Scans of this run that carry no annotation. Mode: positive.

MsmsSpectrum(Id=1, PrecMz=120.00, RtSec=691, mass=np.array([50.0154, 51.0233, 53.0389, 55.0545, 60.0446, 63.0231, 65.0387, 67.0543, 79.0590, 81.0772, 91.0593, 93.0741, 95.0534, 96.0487, 103.0565, 105.0459, 105.0710, 118.0650]), rel_int=np.array([24, 35, 28, 33, 30, 23, 40, 38, 40, 26, 100, 39, 30, 15, 17, 20, 34, 19]))

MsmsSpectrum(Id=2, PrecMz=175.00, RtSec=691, mass=np.array([51.0233, 53.0389, 55.0545, 65.0387, 77.0409, 79.0590, 83.0930, 89.0446, 91.0594, 95.0534, 100.1154, 105.0711, 115.0542, 146.0600, 160.0756, 161.0596, 164.1069, 172.0757]), rel_int=np.array([27, 19, 61, 29, 22, 28, 100, 28, 40, 20, 59, 53, 22, 29, 47, 47, 19, 19]))

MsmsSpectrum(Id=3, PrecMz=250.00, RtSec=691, mass=np.array([53.0389, 55.0545, 59.0606, 65.0387, 77.0409, 79.0590, 81.0772, 89.0446, 91.0594, 95.0534, 103.0565, 105.0459, 105.0711, 115.0542, 128.0620, 152.0621, 160.0757, 161.0596]), rel_int=np.array([42, 27, 30, 59, 51, 48, 29, 38, 100, 44, 29, 31, 27, 99, 67, 29, 27, 46]))

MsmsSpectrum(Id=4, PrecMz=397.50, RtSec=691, mass=np.array([55.0545, 59.0606, 67.0544, 77.0409, 79.0591, 81.0773, 91.0594, 93.0742, 95.0535, 95.0899, 102.0937, 103.0566, 105.0712, 115.0543, 123.1169, 128.0621, 165.0701, 182.1904]), rel_int=np.array([15, 100, 12, 7, 18, 12, 25, 8, 7, 6, 25, 6, 11, 12, 6, 9, 7, 6]))

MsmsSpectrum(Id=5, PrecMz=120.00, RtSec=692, mass=np.array([50.0155, 51.0233, 53.0389, 55.0545, 60.0446, 63.0231, 65.0387, 67.0543, 79.0590, 81.0772, 91.0593, 93.0741, 95.0534, 95.0898, 103.0565, 105.0459, 105.0710, 118.0651]), rel_int=np.array([25, 30, 26, 32, 27, 22, 38, 36, 40, 26, 100, 36, 29, 15, 18, 21, 32, 22]))

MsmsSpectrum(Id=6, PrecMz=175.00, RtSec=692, mass=np.array([51.0233, 55.0545, 63.0231, 65.0387, 77.0409, 79.0590, 83.0930, 89.0446, 91.0594, 95.0534, 100.1154, 103.0565, 105.0711, 115.0542, 146.0601, 160.0757, 161.0596, 164.1070]), rel_int=np.array([32, 60, 21, 34, 27, 29, 100, 32, 49, 21, 61, 21, 60, 28, 37, 60, 47, 22]))

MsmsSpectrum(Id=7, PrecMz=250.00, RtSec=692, mass=np.array([53.0389, 55.0545, 59.0606, 65.0387, 67.0543, 77.0409, 79.0590, 81.0772, 89.0446, 91.0594, 95.0534, 95.0898, 103.0565, 105.0711, 115.0542, 128.0620, 152.0621, 161.0596]), rel_int=np.array([42, 28, 31, 57, 27, 50, 50, 27, 38, 100, 44, 27, 28, 30, 99, 59, 30, 43]))

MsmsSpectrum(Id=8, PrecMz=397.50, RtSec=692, mass=np.array([55.0182, 55.0545, 59.0606, 65.0387, 67.0544, 77.0409, 79.0590, 81.0773, 91.0594, 93.0742, 95.0535, 102.0937, 103.0566, 105.0711, 115.0543, 123.1168, 128.0621, 165.0700]), rel_int=np.array([6, 17, 100, 6, 12, 8, 17, 12, 23, 7, 6, 24, 6, 10, 11, 6, 8, 7]))

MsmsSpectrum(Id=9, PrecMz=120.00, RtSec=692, mass=np.array([50.0155, 51.0233, 53.0389, 55.0545, 60.0446, 63.0231, 65.0387, 67.0543, 79.0590, 81.0772, 91.0594, 93.0741, 95.0534, 95.0898, 103.0565, 105.0459, 105.0711, 118.0650]), rel_int=np.array([23, 29, 25, 34, 26, 20, 38, 37, 42, 28, 100, 35, 28, 12, 21, 20, 34, 20]))

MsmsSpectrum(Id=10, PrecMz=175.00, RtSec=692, mass=np.array([51.0233, 55.0545, 63.0231, 65.0387, 77.0409, 79.0590, 83.0930, 89.0446, 91.0594, 93.0741, 95.0534, 100.1154, 105.0711, 115.0542, 146.0600, 160.0756, 161.0596, 164.1070]), rel_int=np.array([38, 65, 27, 40, 31, 32, 100, 41, 58, 25, 26, 60, 69, 33, 47, 71, 49, 29]))

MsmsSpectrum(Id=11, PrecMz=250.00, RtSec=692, mass=np.array([53.0389, 59.0606, 65.0387, 77.0409, 79.0590, 81.0772, 89.0446, 91.0594, 95.0534, 95.0898, 105.0459, 105.0711, 107.0867, 115.0542, 128.0620, 152.0621, 161.0596, 190.1225]), rel_int=np.array([37, 30, 54, 47, 48, 28, 39, 97, 45, 27, 28, 29, 27, 100, 60, 29, 33, 29]))

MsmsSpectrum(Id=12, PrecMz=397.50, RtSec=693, mass=np.array([55.0182, 55.0545, 59.0606, 67.0544, 69.0700, 77.0409, 79.0590, 81.0773, 91.0594, 93.0742, 95.0535, 102.0937, 103.0566, 105.0711, 115.0543, 123.1168, 128.0621, 165.0701]), rel_int=np.array([6, 17, 100, 10, 5, 7, 15, 10, 21, 7, 5, 22, 6, 9, 10, 6, 7, 6]))

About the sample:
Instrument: Q Exactive HF-X
Preparation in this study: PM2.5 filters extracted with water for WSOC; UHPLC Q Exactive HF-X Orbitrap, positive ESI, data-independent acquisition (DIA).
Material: urban dust reference material
Extract: water (water-soluble organic compounds)
Run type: standard
Study: MCOH LC-Orbitrap HRMS ESI+ WSOC Dataset
